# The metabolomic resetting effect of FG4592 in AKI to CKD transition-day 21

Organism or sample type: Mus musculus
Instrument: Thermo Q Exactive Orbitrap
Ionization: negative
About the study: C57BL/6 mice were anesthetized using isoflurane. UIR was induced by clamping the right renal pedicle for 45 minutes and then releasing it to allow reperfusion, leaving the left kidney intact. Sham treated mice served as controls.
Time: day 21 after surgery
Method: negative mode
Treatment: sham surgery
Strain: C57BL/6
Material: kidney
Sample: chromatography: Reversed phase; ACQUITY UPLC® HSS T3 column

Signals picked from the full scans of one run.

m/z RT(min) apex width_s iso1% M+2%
148.043 12.42 6.7e5 70 - -
164.071 12.43 1.9e6 3 - -
136.891 12.45 3.1e6 26 - -
135.030 12.45 1.2e6 24 - -
135.894 12.45 1.1e6 32 - -
148.043 12.48 6.6e5 17 - -
421.309 12.51 9.9e5 6 24 -
239.129 12.53 9.3e5 6 13 -
149.993 12.56 7.7e6 38 - -
436.284 12.56 1.5e6 23 27 -
305.226 12.56 6.9e5 6 - -
109.003 12.58 2.1e6 21 - -
328.196 12.61 6.0e5 4 - -
164.071 12.65 1.9e6 15 - -
360.985 12.65 7.9e5 8 - -
136.998 12.67 7.2e5 22 - -
193.086 12.72 1.7e6 5 12 -
164.071 12.76 2.2e6 10 - -
148.043 12.76 6.8e5 8 - -
111.019 12.78 1.9e6 61 - -
297.154 12.78 1.2e6 9 20 -
520.269 12.78 8.7e5 5 - -
540.332 12.81 2.6e7 15 28 5
265.149 12.81 4.2e6 5 - -
480.311 12.81 8.0e5 17 24 -
544.270 12.84 7.1e6 6 31 6
620.294 12.84 2.6e6 5 - -
109.003 12.84 2.1e6 9 - -
239.060 12.84 1.8e6 6 - -
566.348 12.84 1.1e6 15 35 -
149.993 12.86 8.4e6 6 - -
135.030 12.86 1.1e6 68 - -
643.291 12.91 3.0e6 11 36 -
595.290 12.91 1.2e6 6 - -
520.269 12.91 9.4e5 6 25 -
619.291 12.94 9.7e6 6 31 7
544.270 12.94 9.7e6 6 28 7
568.269 12.94 2.6e6 6 33 -
164.071 12.96 2.0e6 11 - -
571.290 12.96 9.1e5 5 - -
329.249 12.99 3.2e6 19 23 3
136.998 12.99 7.7e5 19 - -
111.019 13.02 2.2e6 6 - -
621.306 13.04 2.0e6 6 35 -
344.136 13.04 8.6e5 6 - -
148.043 13.07 7.8e5 17 - -
279.197 13.09 4.6e6 6 18 -
507.274 13.09 3.0e6 6 26 -
571.291 13.12 9.7e6 6 29 6
311.170 13.12 5.0e6 9 18 5
496.270 13.15 9.5e6 6 23 4
621.306 13.15 1.7e6 6 - -
267.197 13.17 1.1e6 8 19 -
207.139 13.17 7.0e5 11 11 -
555.274 13.20 3.2e6 11 29 6
522.285 13.20 1.3e6 6 - -
379.235 13.22 7.8e6 19 20 6
507.274 13.22 4.3e6 6 24 -
333.230 13.22 2.8e6 19 17 9
164.071 13.22 2.3e6 29 - -
531.274 13.22 8.2e5 5 - -
111.019 13.25 2.3e6 20 - -
462.300 13.27 1.1e6 20 25 -
191.107 13.30 2.8e6 16 11 -
109.003 13.30 2.7e6 26 - -
597.306 13.30 2.2e6 6 25 -
522.285 13.33 2.0e6 6 27 -
405.090 13.33 1.3e6 8 23 14
359.085 13.33 7.6e5 9 20 -
423.328 13.33 6.9e5 45 - -
269.213 13.35 6.6e5 8 - -
135.894 13.38 2.7e6 9 - -
243.197 13.38 6.9e5 8 - -
134.893 13.40 2.4e7 17 - -
136.890 13.40 7.5e6 15 - -
566.348 13.40 6.6e6 12 27 -
277.181 13.40 1.5e6 6 - -
342.265 13.40 9.5e5 8 - -
497.076 13.40 6.4e5 17 30 38
325.185 13.43 1.3e7 6 19 4
437.109 13.43 2.6e6 17 29 43
557.290 13.43 9.7e5 11 30 -
137.891 13.43 8.7e5 17 - -
449.134 13.43 7.0e5 47 30 -
375.276 13.46 1.7e7 12 21 -
483.274 13.46 1.5e7 6 24 -
429.196 13.46 1.3e7 9 30 4
293.180 13.46 8.0e6 6 - -
116.927 13.46 6.0e6 67 - -
115.919 13.46 4.3e6 20 - -
141.923 13.46 4.0e6 45 - -
365.247 13.46 2.4e6 11 22 52
583.200 13.46 1.4e6 6 - -
135.970 13.46 9.7e5 19 - -
144.922 13.46 9.5e5 11 - -
136.998 13.46 9.4e5 16 - -
427.201 13.46 7.7e5 9 15 -
117.927 13.46 7.6e5 67 9 -
384.255 13.48 9.5e5 6 - -
99.924 13.48 7.9e5 114 - -
336.255 13.48 7.8e5 8 - -
100.932 13.48 6.3e5 11 - -
498.264 13.48 5.9e5 5 - -
149.993 13.51 1.1e7 40 - -
421.228 13.51 6.7e6 6 21 -
509.290 13.51 4.0e6 6 20 -
135.894 13.51 2.7e6 9 7 -
132.899 13.51 1.2e6 17 - -
360.255 13.51 8.9e5 8 - -
303.201 13.51 6.7e5 8 - -
568.364 13.53 7.6e6 20 28 6
309.208 13.53 1.1e6 14 - -
136.998 13.53 9.3e5 14 - -
459.292 13.53 9.1e5 17 33 -
466.297 13.53 8.1e5 6 - -
507.104 13.53 6.1e5 45 38 -
459.204 13.56 1.0e7 6 25 5
447.137 13.56 5.4e6 48 30 -
401.132 13.56 2.3e6 45 27 15
464.127 13.56 1.4e6 70 27 -
524.337 13.56 7.2e5 12 23 -
713.354 13.56 7.1e5 5 - -
485.284 13.59 6.0e6 5 - -
653.303 13.59 3.0e6 6 - -
111.019 13.59 2.5e6 20 - -
164.071 13.59 2.4e6 9 - -
148.043 13.59 8.2e5 42 - -
89.023 13.59 8.0e5 14 - -
409.236 13.59 7.5e5 8 20 -
498.264 13.61 1.2e6 6 23 -
355.265 13.64 8.5e5 13 23 -
339.200 13.72 7.1e6 6 20 4
686.332 13.72 1.0e6 6 36 -
525.304 13.72 9.2e5 8 - -
653.303 13.74 3.9e6 6 38 -
599.322 13.77 9.6e7 6 31 6
699.247 13.77 3.8e6 6 - -
164.071 13.77 2.3e6 14 - -
662.333 13.77 1.1e6 6 - -
418.297 13.77 8.3e5 6 - -
89.023 13.77 7.0e5 17 - -
323.223 13.82 3.2e6 5 - -
450.264 13.82 1.4e6 6 - -
279.197 13.82 1.1e6 5 - -
136.998 13.82 9.3e5 8 8 -
149.993 13.85 1.4e7 19 - -
317.213 13.85 2.4e6 6 - -
459.204 13.85 1.9e6 11 29 -
112.984 13.85 7.3e5 25 - -
818.557 13.85 6.9e5 62 - -
524.300 13.90 5.6e7 6 27 5
305.249 13.90 1.5e7 11 22 3
181.071 13.90 3.4e6 131 - -
312.255 13.90 1.1e6 8 20 -
271.228 13.90 1.0e6 9 15 -
624.226 13.90 9.6e5 6 27 -
391.226 13.90 6.3e5 6 - -
524.280 13.92 2.8e7 5 30 5
473.284 13.92 1.5e7 5 32 -
141.923 13.92 3.5e6 19 - -
136.998 13.92 9.6e5 9 - -
150.997 13.92 8.5e5 98 - -
121.998 13.92 7.8e5 101 - -
753.385 13.92 7.6e5 6 34 -
109.003 13.95 3.3e6 9 5 -
500.280 13.98 3.3e7 6 28 4
476.279 13.98 3.4e6 6 - -
480.311 13.98 2.0e6 9 26 -
323.223 13.98 7.2e5 6 - -
377.274 14.00 1.4e7 33 21 -
491.361 14.00 1.6e6 23 32 -
369.160 14.00 1.5e6 30 - -
817.546 14.00 9.7e5 47 - -
827.566 14.00 6.7e5 51 - -
